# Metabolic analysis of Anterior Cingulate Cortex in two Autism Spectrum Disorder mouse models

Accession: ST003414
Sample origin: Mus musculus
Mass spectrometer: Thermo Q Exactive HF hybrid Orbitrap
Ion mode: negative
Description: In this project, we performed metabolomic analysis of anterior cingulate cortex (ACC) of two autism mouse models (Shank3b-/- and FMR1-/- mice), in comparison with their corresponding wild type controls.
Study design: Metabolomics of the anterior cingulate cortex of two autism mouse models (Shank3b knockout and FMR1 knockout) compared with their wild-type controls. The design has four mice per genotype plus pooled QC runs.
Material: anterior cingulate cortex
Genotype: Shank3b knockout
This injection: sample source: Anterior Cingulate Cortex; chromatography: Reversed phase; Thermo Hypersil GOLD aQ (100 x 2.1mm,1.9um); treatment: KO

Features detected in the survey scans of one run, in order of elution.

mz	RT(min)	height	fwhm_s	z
211.1346	11.98	1.2e5	3	-
102.9324	11.98	1.1e5	13	-
131.9448	11.99	5.4e5	14	-
132.9430	11.99	1.6e5	10	-
343.8842	11.99	1.2e5	33	-
506.1976	11.99	1.0e6	4	1
264.0345	11.99	4.8e5	90	-
420.2518	11.99	3.5e5	4	1
115.8973	11.99	3.2e5	4	-
317.7801	11.99	2.7e5	44	-
162.9401	11.99	1.4e5	165	-
260.8613	12.00	4.0e5	63	-
283.1923	12.00	2.5e5	6	1
132.9007	12.00	1.4e5	87	-
160.9392	12.00	3.2e5	9	-
223.0195	12.00	1.5e5	86	-
135.8953	12.01	3.4e5	114	-
245.1765	12.01	1.8e5	5	-
299.7772	12.01	1.5e5	49	-
259.0497	12.02	1.2e5	67	-
1133.2692	12.02	1.2e5	4	-
222.0231	12.02	1.8e5	69	-
217.8546	12.03	1.2e6	89	-
141.9291	12.03	8.9e5	247	-
325.1489	12.03	3.6e5	9	1
115.9166	12.03	2.1e5	9	-
308.0415	12.03	1.5e5	65	-
344.8806	12.03	1.3e5	41	-
160.9007	12.03	1.2e5	14	-
203.9466	12.03	9.5e5	281	-
307.0425	12.03	6.3e5	75	-
935.2963	12.05	1.5e5	5	-
249.1173	12.05	2.4e5	4	-
367.2133	12.05	1.3e5	6	-
1309.4120	12.05	1.1e5	4	-
201.8596	12.06	8.7e5	274	-
214.8600	12.06	5.3e5	71	-
143.9255	12.06	4.0e5	254	-
242.8507	12.06	2.8e5	65	-
202.8580	12.06	2.6e5	243	-
151.0203	12.06	2.2e5	167	-
157.9451	12.06	1.4e5	201	-
116.9338	12.06	1.2e5	11	-
413.2489	12.06	1.1e5	10	-
295.1924	12.06	1.1e5	5	-
230.8701	12.07	8.3e5	248	-
611.0148	12.07	2.8e5	5	1
554.0993	12.07	2.4e5	4	-
599.1036	12.07	2.4e5	5	1
231.8701	12.07	2.2e5	156	-
265.1088	12.07	1.9e5	5	-
421.1439	12.07	1.8e5	5	-
586.1954	12.07	1.1e5	5	-
543.1846	12.07	1.1e5	4	-
431.1724	12.08	1.1e6	5	1
485.0924	12.08	6.9e5	5	1
111.2975	12.08	6.6e5	5	-
511.0887	12.08	6.3e5	4	1
241.1816	12.08	4.3e5	6	1
555.0955	12.08	4.0e5	5	1
585.0179	12.08	3.0e5	5	1
111.3000	12.08	2.9e5	5	-
498.1806	12.08	2.2e5	4	-
140.9310	12.08	2.0e5	224	-
562.1271	12.08	2.0e5	5	-
111.5484	12.08	1.7e5	5	-
457.2053	12.08	1.6e5	5	-
598.1068	12.08	1.4e5	5	-
239.0343	12.08	1.1e5	53	-
587.1924	12.08	1.1e5	3	-
569.1121	12.08	1.1e5	3	-
309.1716	12.09	7.2e5	4	1
543.2978	12.09	7.0e5	3	1
499.1775	12.09	2.5e5	5	1
176.0204	12.09	2.1e5	249	-
288.0354	12.09	2.0e5	73	-
257.9743	12.09	1.5e5	53	-
510.0920	12.09	1.3e5	5	-
278.9254	12.09	1.2e5	139	-
244.9550	12.10	1.0e6	101	-
243.9587	12.10	8.0e5	98	-
218.9586	12.10	5.8e5	267	-
198.8649	12.10	4.0e5	269	-
334.0842	12.10	3.9e5	4	-
304.0534	12.10	3.6e5	67	-
1165.2953	12.10	3.0e5	4	-
333.0867	12.10	2.7e5	4	-
331.2498	12.10	2.6e5	4	-
239.1272	12.10	2.5e5	4	-
162.9346	12.10	2.2e5	178	-
116.9071	12.10	2.1e5	8	-
1165.7960	12.10	1.9e5	5	-
1165.0442	12.10	1.8e5	6	2
445.3457	12.10	1.3e5	4	-
172.9574	12.10	1.1e5	17	-
305.0497	12.12	7.8e5	73	-
297.0481	12.12	3.5e5	4	-
218.8529	12.12	2.9e5	64	-
283.1018	12.12	2.6e5	3	-
215.1659	12.12	2.0e5	4	-
